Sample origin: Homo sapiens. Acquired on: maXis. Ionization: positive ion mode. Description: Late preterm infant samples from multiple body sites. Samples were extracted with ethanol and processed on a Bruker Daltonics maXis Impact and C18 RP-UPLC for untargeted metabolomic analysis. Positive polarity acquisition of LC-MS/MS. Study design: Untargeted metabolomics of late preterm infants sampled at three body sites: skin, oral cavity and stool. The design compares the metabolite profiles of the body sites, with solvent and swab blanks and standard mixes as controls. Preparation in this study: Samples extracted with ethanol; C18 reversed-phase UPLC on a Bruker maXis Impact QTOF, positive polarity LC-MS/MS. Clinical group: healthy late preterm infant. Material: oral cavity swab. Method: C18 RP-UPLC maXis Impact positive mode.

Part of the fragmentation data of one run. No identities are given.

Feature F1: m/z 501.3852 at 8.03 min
<p m="105.043" h="13"/>
<p m="499.362" h="20"/>
<p m="501.385" h="999"/>

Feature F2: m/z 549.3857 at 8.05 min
<p m="85.104" h="16"/>
<p m="233.085" h="34"/>
<p m="234.086" h="17"/>
<p m="337.110" h="206"/>
<p m="338.112" h="60"/>
<p m="339.111" h="22"/>
<p m="421.229" h="20"/>
<p m="545.405" h="18"/>
<p m="546.414" h="478"/>
<p m="546.491" h="23"/>
<p m="547.419" h="142"/>
<p m="549.387" h="999"/>

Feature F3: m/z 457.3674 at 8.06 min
<p m="95.089" h="67"/>
<p m="109.103" h="50"/>
<p m="121.102" h="82"/>
<p m="133.103" h="62"/>
<p m="135.118" h="49"/>
<p m="137.136" h="47"/>
<p m="147.119" h="41"/>
<p m="149.059" h="59"/>
<p m="149.135" h="69"/>
<p m="159.118" h="38"/>
<p m="163.114" h="40"/>
<p m="173.134" h="71"/>
<p m="175.149" h="73"/>
<p m="187.149" h="41"/>
<p m="189.167" h="57"/>
<p m="193.162" h="97"/>
<p m="194.167" h="43"/>
<p m="215.144" h="80"/>
<p m="217.159" h="44"/>
<p m="283.209" h="50"/>
<p m="403.341" h="78"/>
<p m="421.353" h="708"/>
<p m="422.356" h="193"/>
<p m="437.348" h="198"/>
<p m="438.349" h="52"/>
<p m="439.362" h="242"/>
<p m="440.374" h="94"/>
<p m="455.359" h="999"/>

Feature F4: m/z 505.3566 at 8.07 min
<p m="149.064" h="25"/>
<p m="502.387" h="731"/>
<p m="503.389" h="196"/>
<p m="505.357" h="999"/>

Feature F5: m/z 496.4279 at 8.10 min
<p m="89.061" h="215"/>
<p m="133.089" h="350"/>
<p m="177.114" h="116"/>
<p m="299.177" h="66"/>
<p m="329.087" h="90"/>
<p m="365.199" h="172"/>
<p m="385.150" h="153"/>
<p m="429.337" h="86"/>
<p m="439.202" h="130"/>
<p m="441.215" h="503"/>
<p m="442.217" h="113"/>
<p m="493.332" h="210"/>
<p m="494.361" h="109"/>
<p m="494.517" h="83"/>
<p m="494.572" h="999"/>

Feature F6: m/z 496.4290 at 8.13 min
<p m="89.061" h="106"/>
<p m="133.086" h="112"/>
<p m="149.062" h="53"/>
<p m="163.075" h="65"/>
<p m="177.115" h="77"/>
<p m="338.263" h="51"/>
<p m="365.200" h="92"/>
<p m="441.218" h="142"/>
<p m="493.339" h="199"/>
<p m="494.342" h="114"/>
<p m="494.573" h="999"/>

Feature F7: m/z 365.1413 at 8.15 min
<p m="105.037" h="48"/>
<p m="243.104" h="48"/>
<p m="365.141" h="999"/>

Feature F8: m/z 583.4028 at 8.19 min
<p m="262.993" h="56"/>
<p m="264.001" h="51"/>
<p m="267.158" h="60"/>
<p m="337.106" h="67"/>
<p m="583.401" h="999"/>

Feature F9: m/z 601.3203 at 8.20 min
<p m="177.028" h="21"/>
<p m="179.071" h="113"/>
<p m="180.075" h="11"/>
<p m="213.031" h="16"/>
<p m="215.045" h="11"/>
<p m="241.024" h="11"/>
<p m="259.037" h="139"/>
<p m="260.041" h="20"/>
<p m="261.116" h="15"/>
<p m="315.101" h="327"/>
<p m="316.106" h="47"/>
<p m="365.140" h="25"/>
<p m="371.128" h="12"/>
<p m="415.116" h="15"/>
<p m="427.196" h="18"/>
<p m="443.190" h="31"/>
<p m="445.204" h="17"/>
<p m="471.182" h="79"/>
<p m="472.181" h="26"/>
<p m="489.194" h="11"/>
<p m="499.252" h="86"/>
<p m="500.252" h="16"/>
<p m="501.265" h="37"/>
<p m="527.245" h="129"/>
<p m="528.247" h="36"/>
<p m="545.258" h="145"/>
<p m="546.262" h="47"/>
<p m="601.320" h="999"/>

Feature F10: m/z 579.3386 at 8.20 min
<p m="152.998" h="65"/>
<p m="162.980" h="51"/>
<p m="180.992" h="419"/>
<p m="188.997" h="28"/>
<p m="191.015" h="32"/>
<p m="199.003" h="100"/>
<p m="216.992" h="51"/>
<p m="219.007" h="108"/>
<p m="235.003" h="324"/>
<p m="237.054" h="96"/>
<p m="244.987" h="221"/>
<p m="245.993" h="25"/>
<p m="262.998" h="999"/>
<p m="264.004" h="83"/>
<p m="275.068" h="22"/>
<p m="281.006" h="47"/>
<p m="291.065" h="37"/>
<p m="293.118" h="38"/>
<p m="319.061" h="190"/>
<p m="320.067" h="30"/>
<p m="337.072" h="38"/>
<p m="365.141" h="20"/>
<p m="375.128" h="51"/>
<p m="393.134" h="52"/>
<p m="449.199" h="80"/>

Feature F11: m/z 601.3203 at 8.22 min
<p m="177.031" h="26"/>
<p m="179.070" h="139"/>
<p m="180.074" h="11"/>
<p m="197.079" h="13"/>
<p m="213.032" h="13"/>
<p m="215.047" h="16"/>
<p m="241.026" h="14"/>
<p m="259.037" h="155"/>
<p m="260.040" h="13"/>
<p m="315.101" h="389"/>
<p m="316.104" h="58"/>
<p m="397.107" h="11"/>
<p m="427.192" h="16"/>
<p m="443.185" h="40"/>
<p m="445.203" h="16"/>
<p m="453.170" h="10"/>
<p m="471.183" h="90"/>
<p m="472.184" h="21"/>
<p m="489.193" h="11"/>
<p m="499.250" h="108"/>
<p m="500.252" h="29"/>
<p m="501.264" h="40"/>
<p m="502.269" h="14"/>
<p m="527.245" h="148"/>
<p m="528.248" h="38"/>
<p m="545.256" h="165"/>
<p m="546.259" h="43"/>
<p m="601.320" h="999"/>

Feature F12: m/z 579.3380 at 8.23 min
<p m="145.006" h="24"/>
<p m="152.996" h="60"/>
<p m="162.981" h="74"/>
<p m="180.992" h="472"/>
<p m="181.995" h="23"/>
<p m="188.997" h="21"/>
<p m="191.013" h="24"/>
<p m="199.002" h="81"/>
<p m="216.992" h="64"/>
<p m="219.006" h="72"/>
<p m="235.003" h="348"/>
<p m="236.007" h="37"/>
<p m="237.055" h="85"/>
<p m="244.987" h="202"/>
<p m="262.998" h="999"/>
<p m="264.002" h="96"/>
<p m="275.073" h="29"/>
<p m="281.009" h="44"/>
<p m="291.067" h="37"/>
<p m="293.119" h="32"/>
<p m="319.062" h="130"/>
<p m="337.072" h="36"/>
<p m="347.129" h="20"/>
<p m="375.126" h="61"/>
<p m="393.137" h="54"/>
<p m="449.200" h="77"/>
<p m="450.202" h="20"/>

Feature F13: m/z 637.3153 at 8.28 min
<p m="147.119" h="71"/>
<p m="239.049" h="40"/>
<p m="295.113" h="26"/>
<p m="337.028" h="237"/>
<p m="338.031" h="28"/>
<p m="393.092" h="343"/>
<p m="394.095" h="67"/>
<p m="469.125" h="58"/>
<p m="525.188" h="308"/>
<p m="526.191" h="81"/>
<p m="581.252" h="999"/>
<p m="582.254" h="325"/>
<p m="583.258" h="63"/>
<p m="637.315" h="406"/>

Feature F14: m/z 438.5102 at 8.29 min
<p m="105.037" h="38"/>
<p m="423.327" h="39"/>
<p m="438.509" h="999"/>

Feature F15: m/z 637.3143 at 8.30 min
<p m="147.118" h="76"/>
<p m="239.050" h="48"/>
<p m="295.113" h="22"/>
<p m="337.028" h="291"/>
<p m="338.031" h="32"/>
<p m="393.092" h="394"/>
<p m="394.093" h="63"/>
<p m="469.124" h="65"/>
<p m="525.187" h="320"/>
<p m="526.192" h="97"/>
<p m="581.251" h="999"/>
<p m="582.254" h="324"/>
<p m="583.256" h="68"/>
<p m="637.314" h="385"/>

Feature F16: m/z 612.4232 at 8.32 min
<p m="180.992" h="55"/>
<p m="315.099" h="39"/>
<p m="609.354" h="85"/>
<p m="609.412" h="38"/>
<p m="610.359" h="62"/>
<p m="612.423" h="999"/>

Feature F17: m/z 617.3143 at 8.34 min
<p m="179.071" h="123"/>
<p m="259.037" h="124"/>
<p m="269.139" h="201"/>
<p m="275.036" h="75"/>
<p m="287.952" h="48"/>
<p m="289.947" h="56"/>
<p m="315.100" h="216"/>
<p m="331.098" h="72"/>
<p m="331.959" h="123"/>
<p m="333.112" h="48"/>
<p m="351.962" h="77"/>
<p m="353.962" h="70"/>
<p m="389.176" h="101"/>
<p m="393.974" h="143"/>
<p m="413.981" h="104"/>
<p m="415.978" h="159"/>
<p m="455.991" h="221"/>
<p m="457.995" h="57"/>
<p m="476.002" h="184"/>
<p m="477.994" h="362"/>
<p m="494.016" h="52"/>
<p m="540.012" h="986"/>
<p m="543.239" h="53"/>
<p m="558.027" h="296"/>
<p m="561.251" h="101"/>
<p m="613.931" h="75"/>
<p m="615.449" h="80"/>
<p m="617.314" h="999"/>

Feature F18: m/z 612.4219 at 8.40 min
<p m="87.046" h="21"/>
<p m="117.093" h="36"/>
<p m="155.073" h="17"/>
<p m="177.032" h="18"/>
<p m="179.067" h="36"/>
<p m="180.988" h="25"/>
<p m="259.037" h="31"/>
<p m="269.138" h="51"/>
<p m="275.031" h="20"/>
<p m="315.098" h="69"/>
<p m="317.173" h="21"/>
<p m="331.093" h="22"/>
<p m="337.103" h="24"/>
<p m="365.144" h="18"/>
<p m="389.175" h="22"/>
<p m="561.250" h="33"/>
<p m="563.375" h="26"/>
<p m="609.335" h="50"/>
<p m="609.412" h="44"/>
<p m="610.346" h="53"/>
<p m="610.407" h="36"/>
<p m="612.423" h="999"/>

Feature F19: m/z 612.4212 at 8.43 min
<p m="269.139" h="40"/>
<p m="279.234" h="30"/>
<p m="315.096" h="35"/>
<p m="317.172" h="26"/>
<p m="365.135" h="28"/>
<p m="389.259" h="37"/>
<p m="447.302" h="39"/>
<p m="453.277" h="31"/>
<p m="609.356" h="55"/>
<p m="609.431" h="58"/>
<p m="610.344" h="39"/>
<p m="612.424" h="999"/>

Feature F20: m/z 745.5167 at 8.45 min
<p m="184.074" h="18"/>
<p m="309.282" h="15"/>
<p m="310.280" h="18"/>
<p m="337.106" h="34"/>
<p m="365.142" h="16"/>
<p m="743.378" h="15"/>
<p m="743.551" h="16"/>
<p m="745.518" h="999"/>

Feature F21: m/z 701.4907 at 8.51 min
<p m="117.090" h="49"/>
<p m="184.073" h="47"/>
<p m="337.107" h="54"/>
<p m="365.140" h="202"/>
<p m="407.073" h="39"/>
<p m="698.408" h="41"/>
<p m="699.493" h="39"/>
<p m="701.491" h="999"/>

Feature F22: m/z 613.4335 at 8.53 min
<p m="317.177" h="21"/>
<p m="337.110" h="22"/>
<p m="610.355" h="15"/>
<p m="611.412" h="156"/>
<p m="611.535" h="12"/>
<p m="611.917" h="102"/>
<p m="613.437" h="999"/>

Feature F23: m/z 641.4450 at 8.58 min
<p m="117.091" h="24"/>
<p m="305.160" h="21"/>
<p m="325.202" h="85"/>
<p m="337.107" h="54"/>
<p m="338.111" h="21"/>
<p m="447.302" h="26"/>
<p m="505.330" h="23"/>
<p m="639.437" h="32"/>
<p m="641.444" h="999"/>

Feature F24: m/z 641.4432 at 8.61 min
<p m="117.092" h="26"/>
<p m="175.134" h="31"/>
<p m="303.144" h="14"/>
<p m="305.162" h="17"/>
<p m="313.201" h="12"/>
<p m="325.205" h="44"/>
<p m="337.112" h="46"/>
<p m="338.111" h="17"/>
<p m="365.144" h="21"/>
<p m="389.256" h="16"/>
<p m="448.297" h="13"/>
<p m="505.333" h="14"/>
<p m="563.389" h="17"/>
<p m="621.427" h="15"/>
<p m="638.425" h="15"/>
<p m="638.519" h="22"/>
<p m="639.401" h="13"/>
<p m="641.444" h="999"/>

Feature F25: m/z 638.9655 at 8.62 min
<p m="89.064" h="194"/>
<p m="117.092" h="276"/>
<p m="255.158" h="244"/>
<p m="303.143" h="302"/>
<p m="325.202" h="999"/>
<p m="331.216" h="196"/>
<p m="337.108" h="598"/>
<p m="338.110" h="290"/>
<p m="389.257" h="336"/>
<p m="505.341" h="450"/>
<p m="581.250" h="285"/>
<p m="635.410" h="203"/>
<p m="635.451" h="307"/>
<p m="635.493" h="256"/>
<p m="637.451" h="387"/>

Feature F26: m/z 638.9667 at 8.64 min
<p m="117.091" h="494"/>
<p m="157.104" h="208"/>
<p m="157.126" h="255"/>
<p m="175.137" h="337"/>
<p m="186.126" h="225"/>
<p m="303.148" h="225"/>
<p m="305.156" h="269"/>
<p m="313.198" h="232"/>
<p m="325.201" h="999"/>
<p m="337.106" h="655"/>
<p m="338.107" h="218"/>
<p m="389.251" h="218"/>
<p m="447.297" h="269"/>
<p m="505.328" h="241"/>
<p m="581.248" h="290"/>
<p m="635.416" h="250"/>
<p m="635.486" h="388"/>
<p m="636.507" h="353"/>
<p m="637.444" h="323"/>

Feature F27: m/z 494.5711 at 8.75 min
<p m="337.101" h="42"/>
<p m="494.572" h="999"/>

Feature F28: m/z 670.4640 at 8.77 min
<p m="175.133" h="24"/>
<p m="337.109" h="31"/>
<p m="365.141" h="25"/>
<p m="389.256" h="21"/>
<p m="424.382" h="15"/>
<p m="667.478" h="21"/>
<p m="667.523" h="46"/>
<p m="668.448" h="18"/>
<p m="670.465" h="999"/>

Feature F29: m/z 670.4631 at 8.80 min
<p m="117.092" h="28"/>
<p m="157.104" h="9"/>
<p m="233.177" h="11"/>
<p m="313.200" h="9"/>
<p m="325.200" h="14"/>
<p m="337.108" h="20"/>
<p m="365.140" h="15"/>
<p m="389.252" h="37"/>
<p m="407.215" h="13"/>
<p m="447.293" h="18"/>
<p m="505.337" h="22"/>
<p m="563.380" h="20"/>
<p m="667.430" h="14"/>
<p m="667.477" h="16"/>
<p m="667.526" h="36"/>
<p m="668.527" h="19"/>
<p m="670.465" h="999"/>

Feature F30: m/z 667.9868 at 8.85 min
<p m="117.092" h="999"/>
<p m="175.136" h="840"/>
<p m="177.120" h="361"/>
<p m="186.125" h="451"/>
<p m="233.175" h="426"/>
<p m="331.211" h="552"/>
<p m="337.110" h="447"/>
<p m="365.137" h="349"/>
<p m="389.255" h="609"/>
<p m="407.207" h="463"/>
<p m="447.299" h="589"/>
<p m="505.339" h="544"/>
<p m="563.388" h="463"/>
<p m="621.419" h="503"/>
<p m="665.415" h="443"/>
<p m="665.501" h="682"/>
